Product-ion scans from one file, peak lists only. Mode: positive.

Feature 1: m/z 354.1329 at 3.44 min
       m/z norm. int.
=====================
  354.1327        100

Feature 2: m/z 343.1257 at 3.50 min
       m/z norm. int.
=====================
  341.1214         21
  340.1185        100

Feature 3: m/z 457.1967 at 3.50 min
       m/z norm. int.
=====================
  457.1976        100

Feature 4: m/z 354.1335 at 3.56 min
       m/z norm. int.
=====================
  354.1331        100

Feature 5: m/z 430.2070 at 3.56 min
       m/z norm. int.
=====================
  430.2065        100

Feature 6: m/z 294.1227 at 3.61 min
       m/z norm. int.
=====================
  294.1228        100

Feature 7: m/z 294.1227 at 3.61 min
       m/z norm. int.
=====================
  294.1262        100
  279.1028         42
  263.1077          2
  251.1077         19
  236.0841         12
  233.0970          2
  223.1126          4
  220.0891          5
  219.0814          2
  191.0862          2

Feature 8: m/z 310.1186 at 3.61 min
       m/z norm. int.
=====================
  310.1185         61
  295.1273         25
  294.1228        100

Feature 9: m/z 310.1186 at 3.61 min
       m/z norm. int.
=====================
  310.1212        100
  295.0977         69
  277.0869          3
  267.1026         10
  252.0791          3
  239.1075          3
  235.0764          6
  207.0812          2

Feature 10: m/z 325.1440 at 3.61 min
       m/z norm. int.
=====================
  325.1437        100

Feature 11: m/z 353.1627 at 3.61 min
       m/z norm. int.
=====================
  353.1620        100

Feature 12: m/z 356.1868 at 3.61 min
       m/z norm. int.
=====================
  356.1871        100

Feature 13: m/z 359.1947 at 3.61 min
       m/z norm. int.
=====================
  359.1958         88
  328.1535         88
  327.1507         13
  313.1299         54
  312.1272         15
  298.1066         22
  297.1350        100
  296.1323         27
  295.1295         18
  282.1113         19

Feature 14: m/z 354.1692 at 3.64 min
       m/z norm. int.
=====================
  354.1693        100
  353.1626        100

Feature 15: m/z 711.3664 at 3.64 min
       m/z norm. int.
=====================
  711.3663        100

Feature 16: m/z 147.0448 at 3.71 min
       m/z norm. int.
=====================
  147.0446        100
  141.9591         49

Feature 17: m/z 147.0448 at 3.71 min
       m/z norm. int.
=====================
  147.0446         53
  119.0499        100
   96.8380          9
   91.0552         47
   87.2223          4
   84.2054          4
   74.1458          6
   61.5810          4
   54.7765          5
   51.5564          5

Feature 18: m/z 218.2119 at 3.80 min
       m/z norm. int.
=====================
  218.2119        100

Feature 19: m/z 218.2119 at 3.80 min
       m/z norm. int.
=====================
  218.2123        100
  200.2014          7
  106.0870          6
  102.0921          3
   88.0766         11
   87.9293          1
   78.8879          1
   71.0865          2
   70.0662          5
   57.0709          3

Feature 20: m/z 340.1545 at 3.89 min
       m/z norm. int.
=====================
  340.1547        100

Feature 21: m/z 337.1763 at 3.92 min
       m/z norm. int.
=====================
  337.1763        100

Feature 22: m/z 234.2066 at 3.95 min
       m/z norm. int.
=====================
  234.2066        100

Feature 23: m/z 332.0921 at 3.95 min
       m/z norm. int.
=====================
  332.0922        100

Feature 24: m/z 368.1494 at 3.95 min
       m/z norm. int.
=====================
  368.1494        100

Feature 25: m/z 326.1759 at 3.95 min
       m/z norm. int.
=====================
  326.1758        100

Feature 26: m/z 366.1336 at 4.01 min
       m/z norm. int.
=====================
  366.1336        100

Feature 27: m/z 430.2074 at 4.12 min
       m/z norm. int.
=====================
  430.2074        100

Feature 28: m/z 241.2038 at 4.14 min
       m/z norm. int.
=====================
  241.2038        100

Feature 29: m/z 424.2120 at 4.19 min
       m/z norm. int.
=====================
  424.2122        100

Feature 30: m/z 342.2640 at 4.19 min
       m/z norm. int.
=====================
  342.2642        100

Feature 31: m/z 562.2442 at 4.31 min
       m/z norm. int.
=====================
  562.2442        100

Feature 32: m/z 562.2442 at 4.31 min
       m/z norm. int.
=====================
  562.2440        100
  553.5708          3
  547.2230          6
  544.2407          4
  529.2130          4
  516.2017         14
  485.1871          6
  376.1552          8
  228.2272          3
  167.0697          6

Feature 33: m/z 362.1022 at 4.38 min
       m/z norm. int.
=====================
  362.1022        100

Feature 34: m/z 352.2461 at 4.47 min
       m/z norm. int.
=====================
  352.2462        100

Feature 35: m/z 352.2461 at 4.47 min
       m/z norm. int.
=====================
  352.2460        100
  306.0767         11
  260.9025          2
   51.9751          2

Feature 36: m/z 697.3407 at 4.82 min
       m/z norm. int.
=====================
  697.3408        100

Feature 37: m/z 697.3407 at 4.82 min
       m/z norm. int.
=====================
  697.3365        100
  580.6423         20
  469.2047         43
  245.0158         16
  181.2331         17
  125.8418         17

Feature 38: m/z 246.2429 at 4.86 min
       m/z norm. int.
=====================
  246.2429        100

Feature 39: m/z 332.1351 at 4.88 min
       m/z norm. int.
=====================
  332.1366        100

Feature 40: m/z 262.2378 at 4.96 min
       m/z norm. int.
=====================
  262.2378        100

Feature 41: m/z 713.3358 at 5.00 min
       m/z norm. int.
=====================
  713.3360        100

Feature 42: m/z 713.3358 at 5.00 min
       m/z norm. int.
=====================
  713.3310        100
  687.0250         28
  485.1991         29
  469.2058         34
  385.1825         46
  308.9080         27
  301.0891         51
  185.0416         29
  134.9701         26
   72.0054         24

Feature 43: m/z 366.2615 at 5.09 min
       m/z norm. int.
=====================
  366.2616        100

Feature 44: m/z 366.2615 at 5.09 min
       m/z norm. int.
=====================
  366.2617        100
  343.3641          3
  296.7589          3

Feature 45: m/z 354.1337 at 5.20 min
       m/z norm. int.
=====================
  354.1337        100

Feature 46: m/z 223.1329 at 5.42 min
       m/z norm. int.
=====================
  223.1329        100

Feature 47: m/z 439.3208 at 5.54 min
       m/z norm. int.
=====================
  439.3208        100

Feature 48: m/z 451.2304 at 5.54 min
       m/z norm. int.
=====================
  451.2304        100

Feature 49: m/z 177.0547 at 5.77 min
       m/z norm. int.
=====================
  177.0547        100

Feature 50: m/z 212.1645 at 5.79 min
       m/z norm. int.
=====================
  212.1645        100

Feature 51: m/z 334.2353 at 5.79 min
       m/z norm. int.
=====================
  334.2353        100

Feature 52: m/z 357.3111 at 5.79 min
       m/z norm. int.
=====================
  357.3111        100

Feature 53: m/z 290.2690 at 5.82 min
       m/z norm. int.
=====================
  290.2690        100

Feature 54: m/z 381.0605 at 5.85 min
       m/z norm. int.
=====================
  381.0605        100

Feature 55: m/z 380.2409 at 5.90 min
       m/z norm. int.
=====================
  380.2409        100

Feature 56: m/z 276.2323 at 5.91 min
       m/z norm. int.
=====================
  276.2323        100

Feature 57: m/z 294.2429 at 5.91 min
       m/z norm. int.
=====================
  294.2428        100

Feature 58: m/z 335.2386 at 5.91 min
       m/z norm. int.
=====================
  335.2385         20
  334.2353        100

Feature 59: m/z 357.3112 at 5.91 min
       m/z norm. int.
=====================
  357.3111        100

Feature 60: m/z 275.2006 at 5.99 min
       m/z norm. int.
=====================
  275.2006        100

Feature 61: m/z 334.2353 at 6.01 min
       m/z norm. int.
=====================
  334.2352        100

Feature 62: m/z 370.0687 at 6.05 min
       m/z norm. int.
=====================
  370.0686        100

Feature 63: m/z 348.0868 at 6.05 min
       m/z norm. int.
=====================
  348.0867        100

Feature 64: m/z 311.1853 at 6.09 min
       m/z norm. int.
=====================
  311.1854        100

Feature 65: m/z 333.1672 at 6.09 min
       m/z norm. int.
=====================
  333.1673        100

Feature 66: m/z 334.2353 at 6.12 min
       m/z norm. int.
=====================
  334.2352        100

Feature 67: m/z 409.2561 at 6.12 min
       m/z norm. int.
=====================
  409.2560        100

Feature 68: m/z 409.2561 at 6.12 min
       m/z norm. int.
=====================
  409.2561        100
  236.1011          4
  230.2673          3
  213.1115          3
  132.0558          3
  126.8846          3

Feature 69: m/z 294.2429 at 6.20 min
       m/z norm. int.
=====================
  294.2428        100

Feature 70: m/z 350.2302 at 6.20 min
       m/z norm. int.
=====================
  350.2302        100

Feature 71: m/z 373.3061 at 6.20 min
       m/z norm. int.
=====================
  373.3061        100

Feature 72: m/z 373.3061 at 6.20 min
       m/z norm. int.
=====================
  294.2443        100
  277.2150         50
  272.9386         42
  259.2065         53
  217.1974         41
  196.1701         83
  179.1439         46
  109.1015         52
   93.0704         74
   71.0865         55

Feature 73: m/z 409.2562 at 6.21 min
       m/z norm. int.
=====================
  409.2561        100

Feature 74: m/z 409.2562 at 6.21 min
       m/z norm. int.
=====================
  409.2561        100
  224.0942          2
  160.0490          2
  107.0757          2
   95.9204          2

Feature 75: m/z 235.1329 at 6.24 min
       m/z norm. int.
=====================
  235.1329        100

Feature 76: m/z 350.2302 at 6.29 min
       m/z norm. int.
=====================
  350.2303        100

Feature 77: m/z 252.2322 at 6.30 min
       m/z norm. int.
=====================
  252.2321        100

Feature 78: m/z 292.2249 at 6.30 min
       m/z norm. int.
=====================
  292.2248        100

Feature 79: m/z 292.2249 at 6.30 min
       m/z norm. int.
=====================
  292.2247        100
  196.3208          2
  149.0146          2
  135.3378          2
  105.3612          2
   97.8182          2
   96.8354         10
   79.8523          2
   72.6895          6
   54.5757          2

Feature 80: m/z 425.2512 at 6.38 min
       m/z norm. int.
=====================
  425.2511        100

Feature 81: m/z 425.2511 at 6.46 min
       m/z norm. int.
=====================
  425.2511        100

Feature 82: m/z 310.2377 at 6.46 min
       m/z norm. int.
=====================
  310.2377        100

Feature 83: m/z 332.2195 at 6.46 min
       m/z norm. int.
=====================
  332.2195        100

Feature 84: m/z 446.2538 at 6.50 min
       m/z norm. int.
=====================
  446.2538        100

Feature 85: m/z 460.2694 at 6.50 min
       m/z norm. int.
=====================
  460.2694        100

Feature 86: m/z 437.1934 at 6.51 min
       m/z norm. int.
=====================
  437.1933        100

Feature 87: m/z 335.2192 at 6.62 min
       m/z norm. int.
=====================
  335.2191        100
  333.2231          2
  332.2199         10

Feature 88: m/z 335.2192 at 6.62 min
       m/z norm. int.
=====================
  335.2190        100
  243.0258          2
  163.2014          2
  111.1090          2
  103.0383          2
   85.0485          2
   62.9204          2

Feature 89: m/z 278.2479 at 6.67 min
       m/z norm. int.
=====================
  278.2479        100

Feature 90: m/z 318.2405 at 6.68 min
       m/z norm. int.
=====================
  318.2405        100

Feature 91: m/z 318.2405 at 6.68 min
       m/z norm. int.
=====================
  318.2405        100
  300.2904          3
  282.2784          3
  275.7473          1
  192.1225          1
  119.8946          1
   60.0453         11

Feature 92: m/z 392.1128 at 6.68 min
       m/z norm. int.
=====================
  392.1128        100

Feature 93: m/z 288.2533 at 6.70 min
       m/z norm. int.
=====================
  288.2534        100

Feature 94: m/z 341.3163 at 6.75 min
       m/z norm. int.
=====================
  341.3163        100

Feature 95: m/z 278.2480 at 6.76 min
       m/z norm. int.
=====================
  278.2481        100

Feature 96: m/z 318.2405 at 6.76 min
       m/z norm. int.
=====================
  318.2406        100

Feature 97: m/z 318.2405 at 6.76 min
       m/z norm. int.
=====================
  318.2404        100
  237.8149          1
   65.9850          1
   58.0262          1

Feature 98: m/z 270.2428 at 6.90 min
       m/z norm. int.
=====================
  270.2429        100
  266.2480          2

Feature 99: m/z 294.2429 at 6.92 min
       m/z norm. int.
=====================
  294.2430        100

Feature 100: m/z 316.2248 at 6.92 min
       m/z norm. int.
=====================
  316.2248        100
